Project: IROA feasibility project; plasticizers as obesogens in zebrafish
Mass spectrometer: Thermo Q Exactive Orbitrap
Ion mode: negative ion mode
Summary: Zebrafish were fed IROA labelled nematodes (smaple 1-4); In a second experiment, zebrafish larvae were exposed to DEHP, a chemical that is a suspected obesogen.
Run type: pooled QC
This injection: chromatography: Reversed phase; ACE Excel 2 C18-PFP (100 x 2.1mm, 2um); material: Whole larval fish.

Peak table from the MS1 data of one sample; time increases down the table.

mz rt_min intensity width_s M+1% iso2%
345.133 13.54 1.7e5 3 21 2
146.966 13.55 1.1e5 6 - -
804.578 13.55 6.6e4 24 - -
129.976 13.55 1.9e5 24 - -
676.306 13.58 8.2e4 2 34 -
157.011 13.58 8.6e4 11 - -
92.007 13.59 8.3e4 43 - -
529.339 13.60 5.6e5 2 30 6
597.328 13.60 7.3e4 2 34 -
480.303 13.61 4.3e5 4 26 6
543.339 13.62 2.5e5 5 - -
532.301 13.62 1.7e5 6 - -
530.303 13.63 4.9e5 6 28 -
973.623 13.65 8.3e4 2 52 16
259.036 13.65 9.7e4 2 12 -
92.025 13.68 7.1e4 18 - -
643.369 13.69 1.3e5 3 36 9
436.284 13.71 1.7e5 3 22 4
174.956 13.71 1.9e5 38 4 -
485.311 13.74 8.8e4 3 33 6
590.348 13.74 7.0e4 3 35 9
146.966 13.74 6.8e4 5 - -
316.947 13.74 6.6e4 7 - -
297.244 13.74 1.3e5 4 19 -
325.185 13.75 3.3e5 5 21 4
478.295 13.77 9.6e4 3 28 -
89.024 13.78 8.0e4 62 3 -
556.317 13.80 2.9e5 5 30 37
506.318 13.80 1.2e5 4 32 7
702.322 13.80 8.6e4 5 35 9
337.205 13.83 7.1e4 3 18 -
643.369 13.83 1.5e5 2 41 10
92.025 13.84 7.4e4 4 - -
657.385 13.87 1.8e5 3 36 8
616.359 13.87 1.3e5 3 38 9
526.353 13.88 4.5e5 5 26 6
462.298 13.88 7.1e4 3 26 -
166.040 13.90 9.3e4 3 9 -
167.037 13.90 6.9e4 2 - -
297.244 13.91 1.0e5 3 22 -
